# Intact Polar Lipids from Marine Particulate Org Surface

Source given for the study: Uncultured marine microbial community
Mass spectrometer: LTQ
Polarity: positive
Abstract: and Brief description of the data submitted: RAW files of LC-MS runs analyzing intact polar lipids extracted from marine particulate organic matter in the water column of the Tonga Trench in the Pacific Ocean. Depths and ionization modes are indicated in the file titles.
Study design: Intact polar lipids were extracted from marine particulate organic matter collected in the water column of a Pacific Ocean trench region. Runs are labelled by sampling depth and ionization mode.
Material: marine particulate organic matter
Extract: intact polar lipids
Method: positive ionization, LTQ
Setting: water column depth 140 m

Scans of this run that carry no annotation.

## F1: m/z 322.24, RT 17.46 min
high [>40%]: m/z 209.1211
mid [10-40%]: m/z 226.1306; 210.1817; 114.0692
low [<10%]: m/z 305.2904; 304.2013; 227.2116; 191.1029; 113.0019; 96.0622

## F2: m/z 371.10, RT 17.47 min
high [>40%]: m/z 328.9727
mid [10-40%]: m/z 352.9576; 310.9473; 294.9428; 194.9643
low [<10%]: m/z 314.1889; 286.9581; 268.8412; 237.0850; 116.9439

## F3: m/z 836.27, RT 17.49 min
high [>40%]: m/z 817.3489; 816.3367; 655.4649; 654.4728
mid [10-40%]: m/z 818.6271; 672.3704; 656.5242; 641.1187; 575.4959
low [<10%]: m/z 673.4280

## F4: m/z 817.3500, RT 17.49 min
high [>40%]: m/z 655.4942; 654.4786
mid [10-40%]: m/z 799.5632; 637.6039; 636.5500
low [<10%]: m/z 798.6384; 476.4043; 362.4178; 275.2938; 257.1770

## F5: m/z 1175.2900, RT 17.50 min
high [>40%]: m/z 939.3600; 937.3613
mid [10-40%]: m/z 1156.6577; 1155.4075; 1141.5402; 938.6742; 897.4332; 895.6392; 629.2571; 627.2617

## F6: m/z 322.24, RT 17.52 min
high [>40%]: m/z 209.1232
mid [10-40%]: m/z 226.1563; 210.1074; 208.2605
low [<10%]: m/z 304.2056; 227.2437; 191.1610; 114.1021; 113.0330; 96.0333

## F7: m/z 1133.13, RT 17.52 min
high [>40%]: m/z 939.3608; 938.3734; 937.2904
low [<10%]: m/z 1115.4370; 1114.5214; 1113.3589; 1101.2596; 1099.3708; 628.5806; 605.1345

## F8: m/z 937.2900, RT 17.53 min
high [>40%]: m/z 659.2775; 628.2167; 627.1298
mid [10-40%]: m/z 917.6033; 907.5607; 660.4420; 629.3699; 568.2933; 554.4039
low [<10%]: m/z 569.4360

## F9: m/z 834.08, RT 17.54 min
high [>40%]: m/z 816.4719; 815.4053; 814.4026; 752.6129; 734.6566; 652.4942; 639.1198
mid [10-40%]: m/z 735.7886; 670.4027; 654.5806

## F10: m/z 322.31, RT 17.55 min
high [>40%]: m/z 209.1203
mid [10-40%]: m/z 226.1393; 210.1227; 113.9843
low [<10%]: m/z 305.1914; 304.2187; 227.1529; 191.1934; 113.0070; 96.0104

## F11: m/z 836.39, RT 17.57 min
high [>40%]: m/z 817.4278; 655.5027
mid [10-40%]: m/z 818.4623; 816.5843; 656.4991; 654.5043
low [<10%]: m/z 674.4678; 673.4020; 672.3582; 575.4065

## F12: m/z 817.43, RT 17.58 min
high [>40%]: m/z 655.4688; 654.4753
mid [10-40%]: m/z 799.5533; 637.5236; 636.4896
low [<10%]: m/z 638.5411; 619.6624; 618.5590; 476.0104; 257.2507

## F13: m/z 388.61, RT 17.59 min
high [>40%]: m/z 370.2436; 326.2948
mid [10-40%]: m/z 371.2547; 344.3738; 294.2067; 276.1833; 166.1353; 164.1270; 138.1411; 112.0161

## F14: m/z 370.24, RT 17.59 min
high [>40%]: m/z 328.9687
mid [10-40%]: m/z 353.1341; 326.3318; 310.9773; 195.0213
low [<10%]: m/z 352.3267; 327.2353; 190.1668; 164.1130; 150.0582

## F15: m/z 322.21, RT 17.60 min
high [>40%]: m/z 209.1323
mid [10-40%]: m/z 226.0729; 210.2025
low [<10%]: m/z 304.2791; 227.2126; 208.1028; 114.0936; 113.0239; 96.0287

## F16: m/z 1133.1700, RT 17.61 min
high [>40%]: m/z 939.3744; 937.3058
mid [10-40%]: m/z 938.3445; 629.2655
low [<10%]: m/z 1114.4719; 1113.2777; 1101.3741; 1100.2528; 1099.2474; 661.3154

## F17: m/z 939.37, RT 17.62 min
high [>40%]: m/z 629.2198; 628.2115; 627.2075
mid [10-40%]: m/z 660.1609; 659.1125
low [<10%]: m/z 660.8544; 630.3425; 556.2735; 486.6919; 295.3365

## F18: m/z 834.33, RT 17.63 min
high [>40%]: m/z 816.4127; 815.4002; 654.5061; 653.4930; 639.2208
mid [10-40%]: m/z 814.6445; 734.6235; 672.5068; 652.5452; 636.5674

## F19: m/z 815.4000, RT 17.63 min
high [>40%]: m/z 797.7061; 796.6901; 653.5520
mid [10-40%]: m/z 786.7573; 783.2219; 652.6141; 635.7133; 634.5699; 623.5357; 593.2512

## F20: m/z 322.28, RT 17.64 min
high [>40%]: m/z 209.0982
mid [10-40%]: m/z 226.1118; 210.1809; 113.9964
low [<10%]: m/z 304.2589; 227.1259; 208.1211; 191.0756; 113.0490; 95.9733

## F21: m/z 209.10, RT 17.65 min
high [>40%]: m/z 113.0063; 95.9728
mid [10-40%]: m/z 114.0498
low [<10%]: m/z 191.1261; 167.0715; 97.0647; 79.0396; 71.0512; 69.0794

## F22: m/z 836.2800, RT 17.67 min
high [>40%]: m/z 817.3672; 816.3887; 655.5040; 654.5084
mid [10-40%]: m/z 818.4947; 672.5724; 656.5414
low [<10%]: m/z 673.5746; 638.5891; 636.5788

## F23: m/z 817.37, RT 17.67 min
high [>40%]: m/z 655.5341; 654.4381; 637.5391
mid [10-40%]: m/z 799.5783; 636.5008
low [<10%]: m/z 798.7620; 618.5529; 363.4260; 362.4010; 257.2712

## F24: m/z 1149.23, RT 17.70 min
high [>40%]: m/z 955.3411; 953.3799
mid [10-40%]: m/z 1129.4653; 1117.4548; 1116.4731; 954.5717; 923.3673; 871.5187; 869.4335; 739.7115

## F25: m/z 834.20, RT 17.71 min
high [>40%]: m/z 816.5549; 815.4924; 814.5572; 654.5187; 653.5411; 652.5051; 639.1344
mid [10-40%]: m/z 734.6516; 672.5065; 636.4981

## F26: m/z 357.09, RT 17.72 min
high [>40%]: m/z 296.9573
mid [10-40%]: m/z 340.2686; 339.0135; 278.8567; 268.9166; 267.8853; 224.1771; 206.2004
low [<10%]: m/z 266.8441; 257.0972

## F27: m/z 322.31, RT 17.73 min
high [>40%]: m/z 209.1289
mid [10-40%]: m/z 226.1438; 210.1436; 208.1727; 114.0684
low [<10%]: m/z 304.1675; 227.1560; 191.0699; 113.0610; 95.9968

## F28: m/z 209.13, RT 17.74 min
high [>40%]: m/z 113.0001; 95.9766
mid [10-40%]: m/z 114.0937
low [<10%]: m/z 192.0354; 191.0338; 167.0606; 97.0799; 78.9684; 71.0609; 69.0170

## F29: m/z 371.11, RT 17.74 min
high [>40%]: m/z 328.9643
mid [10-40%]: m/z 352.9682; 310.9897; 294.9424; 194.9673
low [<10%]: m/z 329.9723; 286.9340; 268.9515; 252.8330; 116.9419

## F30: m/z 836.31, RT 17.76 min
high [>40%]: m/z 817.3782; 816.3389; 655.4944
mid [10-40%]: m/z 818.5092; 656.5980; 654.4957
low [<10%]: m/z 673.4069; 672.4127; 638.5913; 636.6064

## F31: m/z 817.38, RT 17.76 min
high [>40%]: m/z 655.5363; 654.4492; 637.6155
mid [10-40%]: m/z 799.5938; 636.5039
low [<10%]: m/z 798.5215; 619.6370; 476.1932; 362.3261; 257.1568

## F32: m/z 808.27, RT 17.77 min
high [>40%]: m/z 790.5068; 789.4311; 788.5748; 644.4067; 627.4997; 626.4974; 613.2160; 608.4921; 547.3741
mid [10-40%]: m/z 808.2668

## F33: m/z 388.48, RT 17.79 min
high [>40%]: m/z 370.2503; 326.2419
mid [10-40%]: m/z 371.1880; 327.2474; 294.2309; 276.2579; 178.1509; 164.0785; 138.1699; 112.0888

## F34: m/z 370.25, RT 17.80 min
high [>40%]: m/z 352.2854; 326.2903
mid [10-40%]: m/z 342.1607; 327.3094; 190.1489; 188.2186; 164.0713; 152.1209; 150.0752; 130.9363

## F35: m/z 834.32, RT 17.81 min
high [>40%]: m/z 816.4382; 815.4048; 654.4512; 653.4975
mid [10-40%]: m/z 814.4980; 672.4981; 670.5003; 652.5056; 639.1393; 636.6102

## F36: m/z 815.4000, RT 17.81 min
high [>40%]: m/z 653.5408; 652.6068; 635.5446
mid [10-40%]: m/z 797.7510; 654.5853; 636.7024; 634.7454
low [<10%]: m/z 617.6818; 593.2668; 274.1956

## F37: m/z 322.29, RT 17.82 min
high [>40%]: m/z 209.0656
mid [10-40%]: m/z 226.1367; 210.0941; 208.1458; 114.0094
low [<10%]: m/z 304.2056; 227.1761; 191.0660; 112.9971; 95.9837

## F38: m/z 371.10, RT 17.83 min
high [>40%]: m/z 328.9216
mid [10-40%]: m/z 353.0075; 310.9674; 294.9200; 194.9714
low [<10%]: m/z 329.9505; 286.9275; 268.9004; 237.0863; 116.8527

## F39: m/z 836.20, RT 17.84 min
high [>40%]: m/z 817.3370; 816.2955; 654.4422
mid [10-40%]: m/z 672.4017; 655.5013
low [<10%]: m/z 818.5106; 673.3666; 656.6313; 637.5523; 636.5458

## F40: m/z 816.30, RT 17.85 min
high [>40%]: m/z 654.5401; 636.5103
mid [10-40%]: m/z 798.5621
low [<10%]: m/z 618.5158; 476.3428; 422.3766; 364.3822; 362.2689; 275.2393; 257.2421

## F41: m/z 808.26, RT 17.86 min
high [>40%]: m/z 789.3943; 627.4308; 626.4612
mid [10-40%]: m/z 790.5092; 788.5757; 645.4393; 644.5192; 628.5170; 610.4894; 547.4361

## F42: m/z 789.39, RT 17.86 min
high [>40%]: m/z 771.3311; 627.4032; 626.4088; 609.4402; 608.4692
mid [10-40%]: m/z 772.5812; 611.4017
low [<10%]: m/z 449.2644; 448.2379; 334.3862

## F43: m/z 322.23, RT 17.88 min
high [>40%]: m/z 209.1174
mid [10-40%]: m/z 226.1951
low [<10%]: m/z 304.2899; 227.1819; 210.1639; 191.1708; 114.0141; 113.0207; 95.9946

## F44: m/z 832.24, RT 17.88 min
high [>40%]: m/z 814.5560; 813.4561; 812.5960; 668.4741; 650.5916; 639.2926
mid [10-40%]: m/z 652.6198; 638.4047; 637.0193; 494.2220

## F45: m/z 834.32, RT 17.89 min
high [>40%]: m/z 816.4471; 815.5483; 654.4943
mid [10-40%]: m/z 814.5352; 672.5120; 653.6283; 652.6270; 639.2570; 636.5499
low [<10%]: m/z 670.3722

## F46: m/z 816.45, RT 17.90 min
high [>40%]: m/z 654.5375; 653.4300; 636.6170; 635.4722
mid [10-40%]: m/z 797.5596; 652.5292
low [<10%]: m/z 798.5858; 362.3584; 273.1259; 255.0966

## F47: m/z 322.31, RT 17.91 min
high [>40%]: m/z 209.1572
mid [10-40%]: m/z 226.1320; 210.1251; 208.2651; 114.0275
low [<10%]: m/z 304.3229; 227.1707; 191.0819; 113.0231; 95.9803

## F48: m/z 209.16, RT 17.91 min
high [>40%]: m/z 113.0049; 95.9864
mid [10-40%]: m/z 114.0168
low [<10%]: m/z 192.1406; 191.1389; 167.1301; 97.0482; 78.9858; 71.0240; 68.9183

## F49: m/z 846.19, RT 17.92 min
high [>40%]: m/z 828.2832; 827.5391; 826.6931
mid [10-40%]: m/z 748.5361; 666.5716; 568.3523; 567.3817; 566.1747; 518.4144; 281.1278

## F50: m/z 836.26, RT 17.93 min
high [>40%]: m/z 817.3154; 816.3448; 655.4525; 654.4636
mid [10-40%]: m/z 672.4294
low [<10%]: m/z 818.4500; 673.4671; 656.5067; 637.6125; 636.5994

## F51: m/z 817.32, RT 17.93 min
high [>40%]: m/z 655.4645; 654.4671; 636.5352
mid [10-40%]: m/z 798.5467; 637.5675
low [<10%]: m/z 799.5684; 618.6765; 380.3633; 362.3957; 257.1850

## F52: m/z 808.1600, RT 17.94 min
high [>40%]: m/z 789.3715; 788.3494; 627.4531; 626.4133
mid [10-40%]: m/z 790.4971; 644.4885; 628.4866; 610.5508; 608.5757; 547.5378

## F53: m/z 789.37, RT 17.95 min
high [>40%]: m/z 626.4763; 608.4985
mid [10-40%]: m/z 771.7494; 770.7311; 627.4882; 609.3620; 596.6993; 257.0793
low [<10%]: m/z 754.6311; 476.3314

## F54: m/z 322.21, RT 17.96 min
high [>40%]: m/z 209.1154
mid [10-40%]: m/z 226.1453
low [<10%]: m/z 304.3001; 227.2721; 210.1019; 191.1592; 114.0498; 113.0204; 96.0619

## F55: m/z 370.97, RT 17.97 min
high [>40%]: m/z 328.9554; 195.0301
mid [10-40%]: m/z 352.9609; 310.9893; 294.9944
low [<10%]: m/z 314.1221; 268.9648; 252.8282; 203.0215; 116.9487

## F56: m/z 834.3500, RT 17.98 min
high [>40%]: m/z 816.4387; 815.5303; 654.4409; 653.4976
mid [10-40%]: m/z 814.6009; 672.4476; 652.4529; 636.5730
low [<10%]: m/z 671.4050; 639.2562

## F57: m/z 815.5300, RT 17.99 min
high [>40%]: m/z 653.4929; 635.5810
mid [10-40%]: m/z 797.6359; 654.5386; 652.4344; 636.5805; 634.7365
low [<10%]: m/z 362.4114; 273.2199; 257.1800

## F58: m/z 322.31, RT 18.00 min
high [>40%]: m/z 209.1200
mid [10-40%]: m/z 226.1297; 210.0888; 114.0087
low [<10%]: m/z 304.2220; 227.2398; 191.0688; 112.9897; 95.9921

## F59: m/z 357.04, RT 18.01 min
high [>40%]: m/z 340.3654; 296.7440; 278.8644; 267.9304; 224.2322
mid [10-40%]: m/z 338.9344; 338.2466; 311.1638; 267.0083; 257.1674

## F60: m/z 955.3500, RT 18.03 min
high [>40%]: m/z 677.2287; 645.0790; 627.1451
mid [10-40%]: m/z 577.2927; 555.3214
low [<10%]: m/z 923.3276; 922.4977; 676.4774; 609.1844; 575.3133

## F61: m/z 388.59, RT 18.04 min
high [>40%]: m/z 370.2837; 326.2313
mid [10-40%]: m/z 371.3418; 327.2365; 294.3343; 276.1953; 164.1114; 150.0130; 138.1016; 111.9952

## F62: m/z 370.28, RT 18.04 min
high [>40%]: m/z 329.0632
mid [10-40%]: m/z 353.0474; 352.2580; 328.3961; 326.3045; 311.1569; 195.0009; 190.1275; 152.1266; 150.1601

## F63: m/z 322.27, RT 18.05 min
high [>40%]: m/z 209.1185
mid [10-40%]: m/z 226.1539
low [<10%]: m/z 304.1732; 227.1514; 210.1082; 114.0118; 113.0177; 96.0819

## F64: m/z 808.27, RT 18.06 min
high [>40%]: m/z 789.4405; 788.6216; 627.4625; 626.4611
mid [10-40%]: m/z 790.4598; 645.3798; 644.4131; 628.5223; 608.4841; 547.4276

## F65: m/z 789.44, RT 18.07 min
high [>40%]: m/z 627.4117; 626.4768
mid [10-40%]: m/z 609.4645; 608.4743
low [<10%]: m/z 771.6100; 770.5423; 591.4753; 334.3938; 275.2458; 257.1975

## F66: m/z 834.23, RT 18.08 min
high [>40%]: m/z 815.3854; 814.4564; 653.4599; 652.5123
mid [10-40%]: m/z 816.5169; 670.4240; 654.5038; 636.5536
low [<10%]: m/z 672.5706; 634.5338

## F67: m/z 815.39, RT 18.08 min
high [>40%]: m/z 653.5140; 652.5084; 634.5392
mid [10-40%]: m/z 797.7065; 635.6351; 593.2259; 362.3445; 255.8139
low [<10%]: m/z 637.1801; 594.2990

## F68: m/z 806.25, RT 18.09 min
high [>40%]: m/z 788.4529; 787.3381; 786.5920; 624.5673; 611.1721; 595.1765
mid [10-40%]: m/z 643.4995; 626.5045; 625.4641; 612.3140

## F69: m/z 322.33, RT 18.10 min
high [>40%]: m/z 209.1452
mid [10-40%]: m/z 226.1142; 210.1913; 208.2483; 114.0107
low [<10%]: m/z 304.2333; 227.1407; 191.0374; 113.0186; 96.0462

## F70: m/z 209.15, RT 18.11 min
high [>40%]: m/z 112.9987; 95.9643
mid [10-40%]: m/z 114.1197
low [<10%]: m/z 192.2033; 191.0531; 167.0844; 138.9582; 97.0044; 78.9994; 68.9969

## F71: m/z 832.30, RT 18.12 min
high [>40%]: m/z 814.4941; 813.3773; 812.6664; 670.5550; 668.5355; 652.6034; 650.5253; 639.0974; 637.0804; 634.6064

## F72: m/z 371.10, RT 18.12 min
high [>40%]: m/z 328.9478; 194.9718
mid [10-40%]: m/z 352.9641; 310.9664; 294.9666
low [<10%]: m/z 314.1000; 286.9820; 268.8599; 202.9948; 116.9268

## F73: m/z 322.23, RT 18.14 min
high [>40%]: m/z 209.1145
mid [10-40%]: m/z 226.1318; 210.1961
low [<10%]: m/z 304.2342; 227.2180; 191.0807; 114.0126; 113.0485; 96.0764

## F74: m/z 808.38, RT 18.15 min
high [>40%]: m/z 789.3953; 627.5447
mid [10-40%]: m/z 790.4229; 788.7468; 628.5413; 626.6873
low [<10%]: m/z 646.5667; 645.3200; 644.4787; 610.5673

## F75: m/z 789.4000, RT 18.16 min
high [>40%]: m/z 627.4101; 609.5101
mid [10-40%]: m/z 771.4320; 626.4156; 608.4921
low [<10%]: m/z 628.6544; 611.6767; 591.6529; 590.9790; 257.2438

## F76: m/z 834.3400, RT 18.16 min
high [>40%]: m/z 815.3712; 653.5229
mid [10-40%]: m/z 816.5046; 814.5619; 654.5117; 652.6531
low [<10%]: m/z 671.4055; 670.3892; 639.2098; 636.5875

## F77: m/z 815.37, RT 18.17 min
high [>40%]: m/z 653.5873; 652.6251; 635.6038
mid [10-40%]: m/z 797.3895; 634.7457; 255.3064
low [<10%]: m/z 796.3675; 623.3705; 617.5286; 518.3261

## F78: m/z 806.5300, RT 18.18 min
high [>40%]: m/z 788.4155; 626.5245
mid [10-40%]: m/z 787.7995; 787.1369; 644.3992; 625.9028; 612.2200; 611.1457; 608.5345
low [<10%]: m/z 643.4011

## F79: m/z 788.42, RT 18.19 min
high [>40%]: m/z 626.4043
mid [10-40%]: m/z 771.4561; 769.2662; 608.4157; 596.3327; 508.1978; 499.0969; 489.1584; 354.3836; 257.2386

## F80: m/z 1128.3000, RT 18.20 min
high [>40%]: m/z 1110.5118; 1109.4636; 1108.5182; 1095.3979; 933.5691
mid [10-40%]: m/z 1096.2306; 932.6595; 892.2527; 891.3192; 613.2809

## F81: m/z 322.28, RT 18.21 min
high [>40%]: m/z 209.1039
mid [10-40%]: m/z 226.1850; 210.1447; 208.0908; 114.0822
low [<10%]: m/z 304.2350; 227.1582; 191.0880; 113.0219; 96.0196

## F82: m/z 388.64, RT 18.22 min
high [>40%]: m/z 370.2135; 326.3340
mid [10-40%]: m/z 371.2729; 327.3541; 294.2786; 192.2188; 164.1824; 149.8307; 138.0710; 112.0911

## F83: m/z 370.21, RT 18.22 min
high [>40%]: m/z 326.3406
mid [10-40%]: m/z 352.2570; 328.9465; 327.2863; 190.1115; 185.0403; 178.1310; 176.1951; 165.1851; 164.0315

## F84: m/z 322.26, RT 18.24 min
high [>40%]: m/z 209.0944
mid [10-40%]: m/z 226.1387; 210.1769
low [<10%]: m/z 304.2246; 227.1388; 208.1806; 191.1451; 114.0241; 113.0316; 95.9674

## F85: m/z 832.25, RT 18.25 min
high [>40%]: m/z 814.5081; 813.2896; 812.4105; 668.1524; 652.6329; 650.6212; 634.5716
mid [10-40%]: m/z 669.2050; 637.0117; 571.5655

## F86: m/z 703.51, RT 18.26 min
high [>40%]: m/z 685.2706
mid [10-40%]: m/z 688.1855; 686.3060; 684.5062; 671.3336; 670.0735; 642.3992; 609.1244; 551.4260; 550.8070

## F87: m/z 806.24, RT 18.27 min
high [>40%]: m/z 788.4288; 787.5360; 786.9181; 626.5530; 611.1563
mid [10-40%]: m/z 644.5038; 625.5333; 624.5539; 608.5573; 595.1005

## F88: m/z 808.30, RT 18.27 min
high [>40%]: m/z 789.4175; 788.7524; 627.4077
mid [10-40%]: m/z 790.4014; 645.4952; 644.4531; 628.4882; 626.4443
low [<10%]: m/z 609.5696; 608.5580

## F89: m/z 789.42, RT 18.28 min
high [>40%]: m/z 627.4762; 626.5497; 609.5237
mid [10-40%]: m/z 771.5807; 608.4838
low [<10%]: m/z 591.6418; 448.2646; 335.2892; 334.3620; 257.1907

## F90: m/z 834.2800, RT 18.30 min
high [>40%]: m/z 815.4060; 814.5367; 653.4647; 652.4474
mid [10-40%]: m/z 670.4327; 654.5334
low [<10%]: m/z 816.5962; 671.3486; 635.5468; 634.5251

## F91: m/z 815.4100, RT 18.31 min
high [>40%]: m/z 653.4847; 652.3678
mid [10-40%]: m/z 797.4926; 796.5410; 761.8044; 635.5183; 634.4985; 273.1200
low [<10%]: m/z 798.4996; 549.2029

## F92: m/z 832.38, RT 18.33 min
high [>40%]: m/z 814.5750; 813.6990; 812.8283; 652.6500; 637.0384; 634.5179
mid [10-40%]: m/z 799.0819; 669.3821; 651.8615; 651.0006

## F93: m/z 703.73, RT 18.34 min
high [>40%]: m/z 685.3217; 684.5209
mid [10-40%]: m/z 686.3826; 674.3132; 670.3522; 657.3635; 643.1503; 551.0223; 309.3549; 308.2382

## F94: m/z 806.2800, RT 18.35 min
high [>40%]: m/z 788.5103; 787.2245
mid [10-40%]: m/z 626.3654; 625.5361; 624.6192; 611.2852; 608.5778; 606.5013; 595.4216
low [<10%]: m/z 596.1081

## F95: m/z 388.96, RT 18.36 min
high [>40%]: m/z 371.1802; 370.2662; 326.3188
mid [10-40%]: m/z 294.3585; 192.2336; 178.1733; 166.0574; 164.0897; 138.0426; 112.0845

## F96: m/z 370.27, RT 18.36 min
high [>40%]: m/z 328.9775
mid [10-40%]: m/z 353.0135; 310.9827; 195.0448; 190.1693; 164.0802; 149.9520
low [<10%]: m/z 242.1245; 176.0475; 166.0683

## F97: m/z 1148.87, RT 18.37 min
high [>40%]: m/z 1116.2719; 1115.2523; 954.2919; 953.3196
mid [10-40%]: m/z 1130.3115; 955.4011; 922.2965; 921.2452
low [<10%]: m/z 1131.1669; 537.2378

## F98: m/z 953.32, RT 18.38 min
high [>40%]: m/z 675.1814; 643.1382; 625.1495
mid [10-40%]: m/z 921.3859; 676.3089; 644.0941; 626.1641; 576.2744; 575.2148; 553.1124

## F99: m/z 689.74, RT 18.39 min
high [>40%]: m/z 673.2383; 672.4171; 671.5020; 670.5862; 549.4678
mid [10-40%]: m/z 657.6213; 610.5612; 548.5888; 470.2558; 280.3047

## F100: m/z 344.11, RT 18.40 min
high [>40%]: m/z 326.2183; 325.2482
mid [10-40%]: m/z 327.1503
low [<10%]: m/z 315.0793; 301.0354; 299.3273; 274.9698; 256.9626; 243.1030; 211.1031
